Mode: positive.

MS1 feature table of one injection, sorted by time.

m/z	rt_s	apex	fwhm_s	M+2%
171.999	308	9.8e0	5	-
351.066	308	2.3e1	5	-
112.956	308	1.2e1	4	-
595.153	309	4.6e1	6	-
838.384	309	8.1e0	3	-
113.964	310	5.9e1	20	-
191.142	310	1.3e1	4	-
110.016	311	1.5e1	6	-
147.039	311	8.1e0	4	-
100.507	312	1.4e1	3	-
607.165	312	1.1e1	4	-
102.015	312	8.8e0	4	-
433.116	313	4.6e1	3	-
171.998	313	1.3e1	4	-
351.071	314	2.1e1	2	-
130.007	315	1.4e1	8	-
171.993	315	1.3e1	3	-
115.964	316	1.7e1	17	-
105.033	316	1.5e1	3	-
114.969	316	1.4e1	9	-
112.958	316	9.2e0	6	-
186.957	317	3.2e1	6	-
550.235	317	1.8e1	4	-
102.094	317	1.1e1	4	-
117.955	317	7.9e0	4	-
590.060	318	2.4e1	4	-
111.984	318	1.7e1	8	-
117.932	318	8.3e0	7	-
633.067	318	2.5e1	4	-
766.265	318	1.0e1	2	-
139.021	318	8.1e0	4	-
757.186	319	3.5e1	4	-
592.043	319	4.7e1	3	-
525.123	319	3.7e1	3	-
830.168	319	1.2e1	4	-
112.964	320	1.4e1	6	-
128.949	321	4.5e1	4	-
508.100	321	1.7e1	3	-
112.016	321	2.1e1	6	-
130.009	321	1.7e1	7	-
111.983	322	1.4e1	4	-
201.009	323	8.1e0	7	-
111.016	323	3.9e1	6	-
520.233	323	2.5e1	4	-
102.011	324	1.6e1	5	-
141.959	324	5.4e1	25	-
836.258	324	1.6e1	3	-
113.962	325	5.7e1	6	-
111.979	325	1.9e1	6	-
158.003	326	3.2e1	31	-
156.970	326	9.9e0	10	-
145.932	327	1.3e1	5	-
115.966	328	1.9e1	12	-
149.022	328	9.7e0	4	-
283.156	329	3.7e1	4	-
169.980	329	1.4e1	7	-
391.284	329	8.1e0	4	-
175.144	329	2.6e1	3	-
112.015	329	1.9e1	8	-
130.007	330	1.6e1	10	-
154.994	331	2.1e1	3	-
771.202	332	2.8e1	4	-
790.127	333	1.4e1	3	-
186.955	333	3.6e1	10	-
715.174	333	3.0e1	5	-
177.053	333	1.7e1	5	-
114.967	333	8.0e0	4	-
112.957	335	1.1e1	4	-
186.958	336	3.6e1	3	-
130.967	336	5.9e1	39	-
139.979	337	1.1e1	3	-
169.973	338	1.7e1	3	-
111.981	338	2.3e1	4	-
112.959	338	1.3e1	5	-
102.090	338	1.1e1	5	-
145.929	338	1.1e1	5	-
660.203	339	4.5e1	4	-
720.221	339	3.7e1	2	-
100.510	339	1.2e1	14	-
564.308	339	9.5e0	3	-
114.966	340	1.2e1	6	-
115.962	340	1.5e1	13	-
130.004	340	1.3e1	5	-
494.130	340	9.7e0	4	-
766.276	340	9.1e0	4	-
154.993	341	1.9e1	5	-
769.173	341	2.7e1	3	-
145.927	341	1.7e1	5	-
102.011	341	1.4e1	14	-
241.884	341	9.1e0	3	-
141.960	342	6.0e1	11	-
186.956	342	4.6e1	7	-
130.008	342	9.1e0	4	-
741.190	343	3.4e1	4	-
739.175	343	3.5e1	4	-
111.986	343	1.7e1	3	-
171.990	343	1.4e1	7	-
580.124	344	1.5e1	2	-
115.966	345	1.8e1	4	-
102.091	345	1.1e1	4	-
139.984	346	8.1e0	6	-
461.200	346	1.2e1	3	-
143.043	348	8.1e0	5	-
331.077	349	3.5e1	6	-
158.002	349	3.3e1	6	-
159.963	349	1.4e1	7	-
1123.023	349	2.2e1	2	-
112.961	349	1.5e1	4	-
112.014	350	2.9e1	13	-
114.970	350	1.6e1	3	-
171.991	350	1.2e1	3	-
1048.491	351	2.8e1	3	-
111.982	352	1.6e1	5	-
143.966	352	1.0e1	5	-
143.040	352	8.2e0	3	-
110.018	353	1.9e1	28	-
141.958	353	5.1e1	23	-
236.168	354	7.1e0	4	-
115.965	354	1.5e1	3	-
102.012	355	1.1e1	8	-
139.036	355	3.4e1	3	-
1429.581	355	8.1e0	4	-
121.029	356	2.5e1	3	-
112.957	356	1.5e1	7	-
982.754	356	1.2e1	3	-
102.087	359	1.1e1	7	-
169.977	360	1.5e1	13	-
182.974	360	1.1e1	4	-
1048.473	360	2.6e1	5	-
115.966	361	1.5e1	6	-
1048.264	362	2.2e1	6	-
1305.240	362	1.4e1	5	-
111.523	363	1.0e1	6	-
158.003	364	3.2e1	7	-
775.203	364	2.6e1	5	-
143.034	364	8.1e0	4	-
110.018	364	1.9e1	6	-
102.095	364	1.2e1	8	-
186.957	365	3.4e1	6	-
143.961	365	1.1e1	5	-
1468.786	365	8.8e0	2	-
659.186	366	5.6e1	3	-
155.000	366	1.6e1	5	-
1463.974	366	1.4e1	3	-
671.186	367	2.4e1	3	-
1462.125	367	1.5e1	4	-
102.091	368	1.3e1	5	-
111.984	368	2.0e1	7	-
171.997	370	1.4e1	6	-
159.962	370	1.0e1	3	-
156.967	371	1.2e1	7	-
115.970	371	1.5e1	3	-
186.953	372	3.6e1	7	-
130.007	372	2.0e1	5	-
154.993	372	1.9e1	6	-
112.960	373	1.7e1	2	-
479.155	373	1.2e1	2	-
139.984	373	1.2e1	3	-
557.161	374	4.2e1	3	-
110.018	375	2.4e1	14	-
102.014	375	1.7e1	3	-
111.519	376	1.0e1	11	-
149.948	377	8.1e0	5	-
141.959	377	4.8e1	8	-
114.970	377	1.3e1	8	-
158.003	378	2.6e1	11	-
179.143	380	4.9e1	3	-
161.132	380	2.4e1	3	-
128.955	380	5.5e1	6	-
186.951	380	3.9e1	4	-
481.306	380	3.8e1	2	-
399.195	380	2.6e1	3	-
115.964	381	2.1e1	14	-
182.979	381	1.5e1	6	-
159.965	381	1.3e1	5	-
111.981	382	2.1e1	12	-
102.089	382	1.4e1	5	-
117.937	382	9.2e0	4	-
669.169	382	3.0e1	4	-
145.935	382	1.8e1	6	-
447.211	382	1.1e1	4	-
143.036	383	9.1e0	4	-
128.952	384	5.4e1	63	-
802.223	385	5.1e1	4	-
547.283	385	4.5e1	3	-
778.214	385	3.8e1	4	-
154.989	385	2.1e1	5	-
171.994	385	1.3e1	5	-
177.054	385	3.0e1	4	-
182.989	385	1.3e1	5	-
806.207	385	1.0e1	3	-
157.999	387	2.7e1	7	-
117.931	387	7.3e0	4	-
130.007	387	1.9e1	5	-
729.189	388	5.3e1	3	-
419.093	389	4.6e1	3	-
112.015	389	2.8e1	29	-
110.017	390	2.1e1	3	-
112.517	392	8.2e0	5	-
112.958	392	1.4e1	11	-
111.982	393	2.4e1	11	-
201.009	393	8.1e0	4	-
111.523	394	7.1e0	6	-
158.002	395	3.4e1	9	-
115.967	395	2.4e1	5	-
100.509	396	1.7e1	23	-
128.951	396	5.7e1	24	-
171.993	396	1.0e1	3	-
149.954	396	7.9e0	4	-
102.011	397	1.5e1	17	-
550.298	398	2.9e1	2	-
567.314	398	2.7e1	3	-
139.987	398	1.0e1	4	-
102.093	399	1.2e1	10	-
171.993	401	1.6e1	5	-
102.012	401	1.2e1	3	-
145.933	401	1.5e1	4	-
117.960	402	1.0e1	5	-
117.933	402	8.5e0	6	-
112.015	402	3.2e1	29	-
158.003	402	3.2e1	14	-
169.972	402	1.4e1	4	-
154.997	403	2.1e1	8	-
114.972	404	1.3e1	13	-
557.157	405	1.6e1	4	-
171.990	406	1.6e1	7	-
143.960	406	1.4e1	5	-
130.008	406	1.8e1	9	-
111.519	406	1.1e1	7	-
102.089	406	1.0e1	5	-
201.006	406	8.1e0	5	-
110.018	407	2.3e1	14	-
139.988	407	1.4e1	5	-
141.960	408	5.6e1	22	-
285.173	409	1.5e1	3	-
140.996	409	1.0e1	4	-
186.958	410	4.6e1	27	-
111.983	410	2.5e1	25	-
115.962	410	1.6e1	4	-
199.988	410	8.1e0	11	-
116.977	411	1.1e1	2	-
128.953	412	5.6e1	15	-
100.506	413	1.2e1	7	-
143.045	413	8.1e0	5	-
128.950	414	5.4e1	6	-
114.971	415	1.1e1	3	-
158.005	415	3.1e1	11	-
102.015	415	1.7e1	12	-
145.931	416	1.5e1	4	-
100.509	416	1.7e1	9	-
182.979	418	2.3e1	3	-
171.994	418	1.1e1	7	-
139.987	418	2.2e1	6	-
201.004	418	1.1e1	4	-
143.958	419	9.1e0	5	-
130.009	421	2.5e1	11	-
111.521	421	1.4e1	7	-
100.505	421	1.4e1	10	-
145.926	421	1.1e1	4	-
809.223	421	8.8e0	6	-
137.989	422	1.2e1	6	-
631.139	422	8.9e0	3	-
497.133	423	5.0e1	4	-
102.011	423	1.4e1	7	-
102.089	423	1.1e1	4	-
114.970	424	1.4e1	10	-
110.020	424	2.3e1	13	-
102.093	424	1.1e1	5	-
113.016	424	8.1e0	9	-
112.018	425	3.3e1	6	-
169.977	425	1.7e1	5	-
141.958	425	5.4e1	11	-
330.078	425	2.4e1	5	-
102.016	425	1.3e1	6	-
429.996	426	1.9e1	4	-
128.950	426	5.7e1	8	-
236.940	426	9.1e0	8	-
467.262	426	8.1e0	5	-
186.957	427	4.9e1	10	-
139.989	427	1.7e1	3	-
169.981	428	1.9e1	5	-
387.151	429	2.2e1	3	-
159.967	429	1.2e1	4	-
301.070	430	4.9e1	5	-
352.221	430	5.8e1	4	-
133.102	430	2.8e1	4	-
154.994	430	1.4e1	6	-
388.145	430	1.1e1	4	-
764.269	430	1.1e1	3	-
681.408	431	4.7e1	3	-
257.190	431	4.7e1	4	-
367.185	431	3.4e1	2	-
235.167	431	3.2e1	4	-
121.100	431	8.1e0	3	-
135.115	431	1.5e1	4	-
281.086	431	7.2e0	4	-
139.021	432	8.1e0	5	-
141.958	433	4.4e1	4	-
497.148	433	4.2e1	4	-
115.965	433	1.9e1	12	-
315.239	434	1.0e1	5	-
201.003	435	7.4e0	6	-
102.011	435	1.6e1	7	-
114.973	435	8.1e0	7	-
100.508	436	2.1e1	8	-
275.209	436	2.0e1	3	-
145.958	437	7.4e0	4	-
128.950	437	5.4e1	10	-
111.517	437	1.0e1	6	-
141.957	439	5.3e1	6	-
659.135	439	1.7e1	5	-
236.947	439	7.1e0	6	-
467.278	439	7.1e0	4	-
186.954	440	4.0e1	11	-
112.015	440	3.8e1	17	-
241.892	440	1.1e1	6	-
102.092	440	9.1e0	6	-
110.018	440	2.6e1	15	-
529.138	440	1.2e1	5	-
158.000	441	3.2e1	4	-
143.965	441	1.5e1	5	-
100.013	442	7.9e0	4	-
130.007	443	1.9e1	7	-
102.014	443	1.1e1	2	-
114.965	443	1.1e1	6	-
111.983	445	2.8e1	7	-
156.967	445	1.1e1	4	-
113.012	445	8.1e0	6	-
186.959	445	4.9e1	7	-
158.002	445	2.7e1	9	-
236.929	445	8.1e0	2	-
127.039	445	8.1e0	3	-
141.960	446	5.3e1	9	-
149.951	446	8.1e0	5	-
241.887	447	1.7e1	4	-
112.957	447	1.1e1	6	-
140.998	447	8.1e0	6	-
139.988	448	1.8e1	5	-
100.508	448	1.6e1	10	-
111.515	448	8.1e0	3	-
112.517	448	7.1e0	4	-
449.257	449	8.2e0	2	-
112.016	449	3.3e1	12	-
114.973	450	9.1e0	7	-
130.010	451	1.9e1	5	-
128.952	451	4.9e1	23	-
156.962	452	1.7e1	3	-
186.958	452	3.7e1	7	-
111.984	452	3.1e1	5	-
238.065	452	2.4e1	3	-
324.083	452	1.7e1	3	-
145.928	452	1.3e1	4	-
169.979	452	1.2e1	4	-
184.981	453	1.2e1	3	-
147.115	454	5.0e1	5	-
111.519	454	7.7e0	5	-
158.000	454	2.6e1	4	-
1461.959	454	1.5e1	3	-
102.012	454	1.3e1	9	-
116.975	455	8.1e0	4	-
112.956	455	1.0e1	3	-
159.966	455	1.0e1	4	-
267.064	456	3.9e1	5	-
389.161	456	2.5e1	4	-
1461.600	456	1.3e1	3	-
467.262	456	1.2e1	4	-
377.299	456	1.0e1	3	-
102.092	456	9.1e0	5	-
111.523	456	7.1e0	5	-
376.302	456	5.1e1	6	-
362.292	456	3.3e1	3	-
135.117	456	2.6e1	5	-
387.172	457	5.2e1	6	-
177.126	457	3.8e1	4	-
369.198	457	3.2e1	4	-
683.464	457	2.2e1	2	-
156.971	457	1.1e1	5	-
407.176	457	1.0e1	4	-
125.094	457	9.1e0	3	-
685.442	457	4.5e1	4	-
159.120	457	3.9e1	4	-
213.147	457	3.8e1	4	-
718.402	457	3.8e1	5	-
348.271	458	2.5e1	6	-
139.988	458	1.5e1	7	-
114.968	458	1.1e1	4	-
115.966	460	2.1e1	12	-
111.518	460	1.2e1	5	-
186.958	461	2.9e1	2	-
496.225	461	1.4e1	3	-
1461.573	462	1.9e1	3	-
600.284	462	8.1e0	4	-
267.111	462	3.8e1	3	-
133.102	462	3.6e1	5	-
480.235	462	2.4e1	3	-
538.151	462	1.3e1	3	-
749.285	463	2.7e1	2	-
121.101	463	2.1e1	5	-
137.134	463	3.6e1	6	-
268.081	463	2.6e1	6	-
